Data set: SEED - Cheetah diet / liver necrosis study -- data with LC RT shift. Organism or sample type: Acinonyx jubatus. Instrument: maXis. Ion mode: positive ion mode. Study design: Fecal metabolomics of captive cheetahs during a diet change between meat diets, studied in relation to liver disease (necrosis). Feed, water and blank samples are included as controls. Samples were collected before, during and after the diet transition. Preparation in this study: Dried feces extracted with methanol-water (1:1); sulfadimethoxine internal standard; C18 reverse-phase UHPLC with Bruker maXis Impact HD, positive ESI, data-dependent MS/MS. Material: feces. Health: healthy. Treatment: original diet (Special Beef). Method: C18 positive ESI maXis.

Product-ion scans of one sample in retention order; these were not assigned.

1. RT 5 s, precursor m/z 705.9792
582.0126 <8>
602.0239 <30>
644.0107 <100>
645.0144 <16>
646.0057 <5>
685.9670 <7>
705.9772 <40>

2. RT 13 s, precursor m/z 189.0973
68.9831 <35>
84.9602 <100>
86.9928 <50>
87.9945 <4>
88.9915 <6>
102.9695 <6>
105.0034 <23>
117.0402 <9>
135.0508 <5>
145.0348 <6>

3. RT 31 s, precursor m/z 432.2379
170.0503 <18>
188.0614 <24>
189.0456 <10>
206.0691 <28>
224.0823 <41>
301.1436 <40>
302.1251 <10>
319.1543 <100>
320.1598 <16>
337.1610 <47>

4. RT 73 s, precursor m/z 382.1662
84.9594 <5>
156.0338 <5>
174.0432 <7>
184.0285 <100>
185.0302 <6>
202.0390 <85>
203.0413 <9>
220.0499 <29>
283.0967 <16>
301.1062 <4>

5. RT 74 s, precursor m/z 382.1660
84.9600 <6>
138.0222 <7>
156.0340 <14>
184.0283 <100>
185.0327 <6>
202.0387 <100>
203.0428 <7>
220.0494 <31>
283.0959 <14>
301.1052 <8>

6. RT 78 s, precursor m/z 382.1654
84.9601 <7>
138.0234 <7>
156.0332 <12>
174.0446 <7>
184.0288 <100>
185.0316 <7>
202.0391 <97>
220.0493 <31>
283.0968 <17>
301.1073 <6>

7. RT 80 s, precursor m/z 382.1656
84.9603 <5>
156.0341 <12>
174.0458 <7>
184.0285 <99>
185.0316 <7>
202.0392 <100>
203.0421 <7>
220.0494 <34>
283.0967 <18>
301.1078 <7>

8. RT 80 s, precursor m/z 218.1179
100.0751 <12>
122.0579 <100>
128.0549 <30>
137.0604 <78>
138.0226 <18>
146.0653 <24>
156.0328 <27>
172.0053 <12>
174.0436 <15>
192.0545 <6>

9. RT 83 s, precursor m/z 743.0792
122.0569 <24>
622.0298 <17>
623.0298 <5>
644.0103 <100>
645.0135 <21>

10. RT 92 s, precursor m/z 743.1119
105.0703 <12>
122.0974 <18>
540.0052 <3>
622.0287 <100>
623.0322 <14>
624.0395 <3>
644.0094 <17>
645.0120 <3>

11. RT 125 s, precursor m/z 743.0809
122.0582 <15>
122.0971 <9>
540.0082 <5>
622.0308 <32>
644.0089 <100>
645.0085 <23>

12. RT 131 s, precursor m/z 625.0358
393.9704 <2>
475.9941 <2>
477.9899 <4>
540.0069 <11>
558.0164 <4>
622.0290 <100>
623.0317 <18>

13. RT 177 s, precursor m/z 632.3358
173.1278 <5>
175.1212 <19>
258.1091 <10>
288.2051 <7>
327.1331 <5>
345.1420 <5>
412.2170 <5>
503.2992 <9>
614.3325 <6>
632.3401 <100>

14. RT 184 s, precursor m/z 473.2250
116.0713 <12>
195.0766 <61>
196.0800 <7>
213.0863 <3>
215.1378 <3>
223.0716 <100>
224.0744 <14>
232.1452 <3>
294.1445 <11>
322.1390 <10>

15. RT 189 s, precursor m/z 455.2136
116.0716 <13>
166.0495 <5>
187.1073 <5>
195.0768 <77>
196.0797 <9>
223.0715 <100>
224.0747 <13>
232.1452 <4>
294.1445 <9>
322.1390 <6>

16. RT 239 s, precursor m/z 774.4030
174.0594 <13>
215.1392 <100>
227.1033 <36>
244.0925 <49>
289.0873 <18>
306.1124 <24>
312.1582 <16>
417.1439 <44>
441.2362 <67>
530.2247 <21>

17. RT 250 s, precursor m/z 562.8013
70.0656 <13>
151.0404 <13>
172.0727 <11>
183.1494 <7>
186.1239 <4>
214.1195 <9>
215.1396 <100>
216.1421 <13>
217.0824 <4>
388.1489 <5>

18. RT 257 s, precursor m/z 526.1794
369.1732 <6>
387.1837 <12>
405.1940 <10>
423.2049 <6>
485.1526 <55>
486.1550 <13>
503.1622 <100>
504.1665 <26>
505.1654 <11>
521.1722 <5>

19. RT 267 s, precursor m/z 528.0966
248.0996 <3>
255.0655 <14>
256.0695 <3>
274.0388 <19>
277.0470 <100>
278.0504 <12>
283.0446 <12>
295.0588 <4>
311.0234 <4>
329.0341 <5>

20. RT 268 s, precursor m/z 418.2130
120.0812 <11>
165.0943 <3>
234.1183 <4>
249.1401 <9>
250.1452 <4>
258.1034 <4>
273.1246 <5>
294.1381 <100>
295.1420 <27>
296.1385 <4>

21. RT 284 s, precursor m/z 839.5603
215.1389 <30>
286.1764 <22>
328.2243 <22>
399.2610 <41>
431.2786 <39>
494.3328 <26>
512.3454 <100>
513.3496 <18>
607.4177 <19>
625.4266 <58>

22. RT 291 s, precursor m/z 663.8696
183.1141 <53>
201.1242 <34>
243.1336 <38>
256.1445 <48>
284.1400 <100>
312.1560 <69>
330.1668 <65>
371.1926 <33>
383.2098 <35>
443.2493 <59>

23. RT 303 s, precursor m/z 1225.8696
337.2582 <4>
355.2649 <77>
356.2674 <29>
357.2723 <5>
373.2743 <100>
374.2772 <25>
375.2806 <7>
391.2853 <17>
799.5764 <6>
817.5834 <8>

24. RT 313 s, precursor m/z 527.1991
393.2117 <68>
411.2214 <100>
412.2252 <33>
429.2333 <62>
430.2373 <18>
447.2398 <26>
473.3105 <14>
491.1759 <16>
509.1866 <24>
527.1996 <61>

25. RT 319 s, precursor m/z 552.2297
395.2271 <77>
396.2293 <27>
413.2378 <100>
414.2400 <27>
431.2470 <34>
493.1943 <85>
494.1978 <18>
495.1943 <13>
511.2041 <58>
512.2051 <19>

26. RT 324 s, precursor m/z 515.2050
142.9392 <40>
144.9351 <3>
395.2556 <100>
396.2591 <25>
397.2576 <2>
417.2377 <5>
435.2536 <5>
515.2053 <5>

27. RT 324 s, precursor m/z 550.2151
411.2208 <39>
429.2333 <38>
447.2425 <74>
448.2458 <17>
509.1893 <51>
510.1916 <20>
527.1979 <100>
528.2020 <28>
529.1976 <14>
545.2100 <24>

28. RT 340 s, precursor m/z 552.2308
395.2272 <71>
396.2291 <23>
413.2371 <96>
431.2479 <38>
493.1942 <94>
494.1965 <27>
511.2041 <100>
512.2067 <30>
529.2141 <62>
530.2160 <24>

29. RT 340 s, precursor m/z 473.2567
135.1172 <10>
147.1174 <9>
149.1339 <10>
161.1336 <11>
163.1498 <13>
175.1491 <9>
195.1372 <9>
275.2025 <10>
357.2802 <100>
358.2827 <32>

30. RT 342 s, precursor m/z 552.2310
395.2272 <79>
413.2370 <94>
414.2401 <31>
431.2477 <29>
493.1942 <89>
494.1960 <25>
511.2036 <100>
512.2075 <23>
529.2136 <86>
530.2181 <22>
